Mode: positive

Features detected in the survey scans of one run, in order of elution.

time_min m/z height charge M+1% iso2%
17.34 672.638 5.8e1 - - -
17.34 694.678 5.5e1 - - -
17.34 546.500 3.6e1 - - -
17.34 605.897 2.6e1 - - -
17.34 746.727 2.4e1 - - -
17.34 687.502 2.2e1 - - -
17.34 729.671 2.1e1 - - -
17.34 571.498 2.1e1 - - -
17.34 709.719 2.0e1 - - -
17.34 741.870 1.8e1 - - -
17.34 391.285 1.7e1 - - -
17.34 589.540 5.1e1 - - -
17.34 362.924 4.3e1 - - -
17.34 613.533 3.5e1 - - -
17.34 217.104 2.5e1 - - -
17.34 687.662 2.4e1 - - -
17.34 569.847 1.8e1 - - -
17.34 124.089 1.1e1 - - -
17.35 413.269 5.2e1 - - -
17.35 575.523 4.5e1 - - -
17.35 498.903 3.1e1 - - -
17.35 561.518 3.0e1 - - -
17.35 667.698 3.0e1 - - -
17.35 533.473 2.4e1 - - -
17.35 717.700 2.4e1 - - -
17.35 482.467 1.9e1 - - -
17.36 565.538 4.7e1 - - -
17.36 522.496 4.4e1 - - -
17.36 682.639 4.1e1 - - -
17.36 570.579 3.7e1 - - -
17.36 697.650 3.0e1 - - -
17.36 555.559 2.9e1 - - -
17.36 146.978 2.7e1 - - -
17.36 521.470 2.5e1 - - -
17.36 758.732 2.3e1 - - -
17.36 509.475 2.2e1 - - -
17.36 773.792 1.9e1 - - -
17.36 492.439 1.8e1 - - -
17.36 427.304 1.6e1 - - -
17.37 579.553 6.0e1 - - -
17.37 633.608 6.0e1 - - -
17.37 714.682 3.8e1 - - -
17.37 627.552 3.1e1 - - -
17.37 496.480 2.8e1 - - -
17.37 494.453 2.4e1 - - -
17.37 543.460 1.9e1 - - -
17.37 393.298 1.6e1 - - -
17.38 638.654 6.3e1 - - -
17.38 536.506 6.0e1 - - -
17.38 455.310 4.1e1 - - -
17.38 722.717 3.9e1 - - -
17.38 823.538 3.3e1 - - -
17.38 359.236 2.5e1 - - -
17.38 673.881 1.9e1 - - -
17.38 170.093 1.5e1 - - -
17.38 456.322 1.4e1 - - -
17.38 557.580 1.2e1 - - -
17.39 645.604 5.0e1 - - -
17.39 698.641 4.6e1 - - -
17.39 625.642 4.1e1 - - -
17.39 611.629 3.8e1 - - -
17.39 689.643 3.8e1 - - -
17.39 508.483 3.4e1 - - -
17.39 182.190 3.1e1 - - -
17.39 705.700 2.8e1 - - -
17.39 528.547 2.3e1 - - -
17.39 103.957 1.7e1 - - -
17.39 526.421 1.5e1 - - -
17.39 598.827 1.5e1 - - -
17.39 688.652 6.0e1 - - -
17.39 663.640 4.9e1 - - -
17.39 629.562 4.7e1 - - -
17.39 684.631 4.5e1 - - -
17.39 643.592 3.9e1 - - -
17.39 559.487 2.9e1 - - -
17.39 760.770 2.3e1 - - -
17.39 486.508 1.5e1 - - -
17.39 136.023 1.1e1 - - -
17.40 635.624 5.5e1 - - -
17.40 628.568 5.2e1 - - -
17.40 549.510 4.3e1 - - -
17.40 716.684 4.1e1 - - -
17.40 686.511 3.8e1 - - -
17.40 547.490 3.1e1 - - -
17.40 673.627 3.1e1 - - -
17.40 186.148 1.8e1 - - -
17.40 608.863 1.4e1 - - -
17.41 605.570 5.9e1 - - -
17.41 686.656 4.7e1 - - -
17.41 696.634 4.5e1 - - -
17.41 623.426 4.2e1 - - -
17.41 641.569 3.9e1 - - -
17.41 599.516 3.4e1 - - -
17.41 542.565 3.1e1 - - -
17.41 215.121 2.8e1 - - -
17.41 517.442 2.0e1 - - -
17.41 511.508 1.9e1 - - -
17.42 591.556 5.9e1 - - -
17.42 692.696 5.2e1 1 45 -
17.42 637.637 4.6e1 - - -
17.42 589.546 4.5e1 - - -
17.42 583.588 3.6e1 - - -
17.42 613.544 3.2e1 - - -
17.42 729.688 2.5e1 - - -
17.42 611.511 2.5e1 - - -
17.42 769.718 1.4e1 - - -
17.43 623.619 6.0e1 - - -
17.43 656.594 5.2e1 - - -
17.43 603.552 5.1e1 - - -
17.43 665.675 3.6e1 - - -
17.43 399.306 2.5e1 - - -
17.43 508.939 2.1e1 - - -
17.43 478.428 2.0e1 - - -
17.43 689.519 1.7e1 - - -
17.44 574.528 5.4e1 - - -
17.44 629.573 4.7e1 - - -
17.44 563.520 4.4e1 - - -
17.44 547.496 3.7e1 - - -
17.44 566.887 3.4e1 - - -
17.44 523.497 3.2e1 - - -
17.44 427.297 2.4e1 - - -
17.44 740.712 2.3e1 - - -
17.44 494.470 2.1e1 - - -
17.44 759.730 1.8e1 - - -
17.44 499.499 1.2e1 - - -
17.45 581.581 5.1e1 - - -
17.45 657.604 3.8e1 - - -
17.45 714.679 3.7e1 - - -
17.45 419.320 3.4e1 - - -
17.45 570.586 3.4e1 - - -
17.45 545.473 3.2e1 - - -
17.45 555.575 3.1e1 - - -
17.45 541.549 3.1e1 - - -
17.45 672.630 6.2e1 - - -
17.45 690.679 5.9e1 - - -
17.45 694.683 5.6e1 - - -
17.45 534.498 5.2e1 - - -
17.45 605.882 2.6e1 - - -
17.45 639.555 2.6e1 - - -
17.45 530.460 1.9e1 - - -
17.45 647.489 1.6e1 - - -
17.46 637.628 5.1e1 - - -
17.46 656.605 4.9e1 - - -
17.46 701.657 2.9e1 - - -
17.46 511.490 2.4e1 - - -
17.46 626.547 2.4e1 - - -
17.46 480.438 2.3e1 - - -
17.47 567.561 4.7e1 - - -
17.47 496.482 3.3e1 - - -
17.47 494.459 2.7e1 - - -
17.47 598.816 1.2e1 - - -
17.48 614.554 5.9e1 - - -
17.48 603.562 5.6e1 - - -
17.48 548.507 5.6e1 - - -
17.48 628.573 4.7e1 - - -
17.48 716.692 4.3e1 - - -
17.48 657.591 4.3e1 - - -
17.48 338.342 4.3e1 - - -
17.48 557.473 2.7e1 - - -
17.48 757.721 1.8e1 - - -
17.49 1021.635 5.8e1 1 83 -
17.49 589.540 4.4e1 - - -
17.49 510.502 3.3e1 - - -
17.49 514.532 1.9e1 - - -
17.49 339.337 1.2e1 - - -
17.50 621.613 5.2e1 - - -
17.50 560.515 4.7e1 - - -
17.50 661.637 4.7e1 - - -
17.50 601.534 4.2e1 - - -
17.50 304.969 3.2e1 - - -
17.50 570.595 3.2e1 - - -
17.50 532.468 3.1e1 - - -
17.50 197.977 1.9e1 - - -
17.50 414.269 1.7e1 - - -
17.50 538.525 5.7e1 - - -
17.50 619.581 5.6e1 - - -
17.50 553.539 5.6e1 - - -
17.50 273.162 5.3e1 - - -
17.50 647.617 4.9e1 - - -
17.50 522.500 4.7e1 - - -
17.50 575.524 4.5e1 - - -
17.50 718.706 4.5e1 - - -
17.50 549.502 4.4e1 - - -
17.50 645.604 4.3e1 - - -
17.50 663.662 4.3e1 - - -
17.50 539.528 3.8e1 - - -
17.50 532.482 3.3e1 - - -
17.50 541.542 3.2e1 - - -
17.50 521.483 2.8e1 - - -
17.50 1221.730 1.8e1 - - -
17.50 355.283 1.4e1 - - -
17.51 633.606 6.3e1 - - -
17.51 651.654 4.5e1 - - -
17.51 659.626 3.7e1 - - -
17.51 586.527 3.4e1 - - -
17.51 558.497 3.3e1 - - -
17.51 613.526 2.6e1 - - -
17.51 487.370 2.3e1 - - -
17.51 497.486 1.9e1 - - -
17.51 457.338 1.4e1 - - -
17.52 694.673 6.1e1 - - -
17.52 524.509 5.9e1 - - -
17.52 704.683 5.8e1 - - -
17.52 595.582 5.8e1 - - -
17.52 577.541 5.3e1 - - -
17.52 560.502 3.7e1 - - -
17.52 585.512 3.3e1 - - -
17.52 535.494 3.0e1 - - -
17.52 713.666 2.4e1 - - -
17.53 565.544 5.2e1 - - -
17.53 611.615 4.5e1 - - -
17.53 698.658 4.1e1 - - -
17.53 519.466 2.0e1 - - -
17.53 331.211 1.4e1 - - -
17.54 690.670 6.2e1 - - -
17.54 631.588 5.7e1 - - -
17.54 686.655 4.9e1 - - -
17.54 599.525 4.0e1 - - -
17.54 583.585 3.7e1 - - -
17.54 744.711 3.3e1 - - -
17.55 588.543 6.1e1 - - -
17.55 562.523 6.0e1 - - -
17.55 702.683 5.1e1 - - -
17.55 579.563 5.0e1 - - -
17.55 677.670 4.3e1 - - -
17.55 510.494 4.2e1 - - -
17.55 615.556 4.1e1 - - -
17.55 626.556 4.0e1 - - -
17.55 641.568 3.7e1 - - -
17.55 1022.634 3.4e1 - - -
17.55 584.608 3.3e1 1 45 -
17.55 512.514 3.0e1 1 45 -
17.55 496.477 2.9e1 - - -
17.55 482.465 2.6e1 - - -
17.55 124.085 1.6e1 - - -
17.56 617.572 5.6e1 - - -
17.56 600.542 5.3e1 - - -
17.56 563.518 4.3e1 - - -
17.56 643.590 4.0e1 - - -
17.56 697.651 3.1e1 - - -
17.56 584.500 2.8e1 - - -
17.56 484.481 2.4e1 - - -
17.56 544.480 2.2e1 - - -
17.56 500.511 1.3e1 - - -
17.56 554.566 6.3e1 1 46 -
17.56 526.523 4.6e1 - - -
17.56 670.613 4.0e1 - - -
17.56 730.693 3.9e1 - - -
17.56 555.559 3.0e1 - - -
17.56 506.460 2.6e1 - - -
17.56 523.495 2.6e1 - - -
17.56 740.690 2.5e1 - - -
17.56 747.731 2.0e1 - - -
17.56 557.474 1.7e1 - - -
17.57 642.585 5.5e1 - - -
17.57 647.616 4.2e1 - - -
17.57 563.529 4.2e1 - - -
17.57 700.669 3.7e1 - - -
17.57 587.519 3.3e1 - - -
17.57 569.850 1.7e1 - - -
17.58 652.655 5.8e1 - - -
17.58 574.523 4.4e1 - - -
17.58 667.698 3.2e1 - - -
17.58 492.455 2.1e1 - - -
17.58 508.934 2.0e1 - - -
17.58 457.308 1.4e1 - - -
17.59 666.662 6.3e1 - - -
17.59 566.893 4.1e1 - - -
17.59 547.488 3.2e1 - - -
17.59 520.489 3.2e1 - - -
17.59 530.833 3.1e1 - - -
17.59 527.529 2.7e1 - - -
17.59 683.626 1.9e1 - - -
17.59 301.149 1.4e1 - - -
17.60 100.112 4.6e1 - - -
17.60 534.490 3.5e1 - - -
17.60 573.503 3.0e1 - - -
17.60 705.559 2.0e1 - - -
17.60 902.706 1.9e1 - - -
17.60 639.538 1.7e1 - - -
17.60 557.460 1.5e1 - - -
17.61 129.988 5.0e1 - - -
17.61 102.128 4.8e1 - - -
17.61 600.541 4.3e1 - - -
17.61 581.576 3.6e1 - - -
17.61 326.879 3.5e1 - - -
17.61 653.672 3.1e1 - - -
17.61 427.299 2.0e1 - - -
17.61 517.429 1.6e1 - - -
17.61 494.460 1.5e1 - - -
17.61 413.262 4.5e1 - - -
17.61 229.139 4.1e1 - - -
17.61 541.553 2.4e1 - - -
17.61 722.408 2.0e1 - - -
17.61 545.463 1.7e1 - - -
17.62 644.597 5.9e1 - - -
17.62 609.609 5.4e1 - - -
17.62 526.531 3.7e1 - - -
17.62 1113.743 2.3e1 - - -
17.63 675.645 3.4e1 - - -
17.63 698.645 3.3e1 - - -
17.64 537.909 6.1e1 - - -
17.64 870.764 5.4e1 - - -
17.64 431.906 3.1e1 - - -
17.64 338.342 2.2e1 - - -
17.65 741.874 5.5e1 - - -
17.65 593.577 4.6e1 - - -
17.65 530.843 3.4e1 - - -
17.65 273.167 3.2e1 - - -
17.65 1045.754 2.8e1 - - -
17.65 539.532 2.7e1 - - -
17.65 1038.685 2.0e1 - - -
17.65 1249.730 1.9e1 - - -
17.65 932.745 1.4e1 - - -
17.66 401.935 5.2e1 - - -
17.66 1142.734 3.5e1 - - -
17.66 703.869 3.1e1 - - -
17.67 1021.638 5.7e1 - - -
17.67 1022.654 3.8e1 - - -
17.67 567.567 3.5e1 - - -
17.67 523.504 3.2e1 - - -
17.67 659.621 3.2e1 - - -
17.67 744.724 2.8e1 - - -
17.67 496.479 2.5e1 - - -
17.67 803.790 2.5e1 - - -
17.67 1181.730 2.2e1 - - -
17.67 548.501 3.4e1 - - -
17.67 613.532 3.3e1 - - -
17.67 1222.744 3.2e1 - - -
17.67 1285.778 2.9e1 - - -
17.67 1422.822 2.9e1 - - -
17.67 841.791 2.5e1 - - -
17.67 907.803 2.4e1 - - -
17.67 871.764 2.2e1 - - -
17.67 1317.683 1.8e1 - - -
17.68 1074.740 5.6e1 - - -
17.68 1006.746 5.1e1 - - -
17.68 732.700 4.2e1 - - -
17.68 1217.788 3.6e1 - - -
17.68 667.590 3.0e1 - - -
17.68 539.515 2.6e1 - - -
17.68 1126.756 2.3e1 - - -
17.68 1279.695 2.0e1 - - -
17.68 1315.749 2.0e1 - - -
17.68 1100.726 1.9e1 - - -
17.69 938.760 6.2e1 - - -
17.69 1246.768 5.9e1 - - -
17.69 666.812 4.9e1 - - -
17.69 1450.706 3.4e1 - - -
17.69 1058.764 2.1e1 - - -
17.69 1557.705 1.9e1 - - -
17.70 564.546 6.0e1 - - -
17.70 690.663 5.9e1 - - -
17.70 633.596 5.0e1 - - -
17.70 609.458 4.8e1 - - -
17.70 535.498 3.0e1 - - -
17.70 573.513 2.8e1 - - -
17.70 583.597 2.7e1 - - -
17.70 567.885 2.6e1 - - -
17.70 940.798 2.2e1 - - -
17.70 854.805 1.9e1 - - -
17.70 650.849 1.7e1 - - -
17.70 976.832 1.4e1 - - -
17.71 1081.819 5.3e1 - - -
17.71 714.668 4.7e1 - - -
17.71 601.534 4.4e1 - - -
17.71 641.579 3.9e1 - - -
17.71 1142.713 3.8e1 - - -
17.71 673.618 3.5e1 - - -
17.71 520.482 2.8e1 - - -
17.71 839.840 2.8e1 - - -
17.71 559.491 2.7e1 - - -
17.71 735.754 2.6e1 - - -
17.72 647.614 4.9e1 - - -
17.72 549.508 4.0e1 - - -
17.72 696.650 3.3e1 - - -
17.72 1113.741 3.2e1 - - -
17.72 512.517 2.9e1 - - -
17.72 446.885 2.7e1 - - -
17.72 572.505 2.7e1 - - -
17.72 496.470 2.0e1 - - -
17.72 102.091 1.4e1 - - -
17.72 576.544 6.0e1 - - -
17.72 631.577 5.3e1 - - -
17.72 574.519 4.9e1 - - -
17.72 649.640 3.7e1 - - -
17.72 555.559 2.7e1 - - -
17.72 1317.714 2.5e1 - - -
17.72 1045.766 2.1e1 - - -
17.72 582.855 2.1e1 - - -
17.72 598.822 2.0e1 - - -
17.72 800.780 1.5e1 - - -
17.73 877.845 6.0e1 - - -
17.73 593.572 5.6e1 - - -
17.73 945.838 5.5e1 - - -
17.73 645.597 3.8e1 - - -
17.73 1142.731 3.7e1 - - -
17.73 677.673 3.1e1 - - -
17.73 539.532 2.9e1 - - -
17.73 558.494 2.2e1 - - -
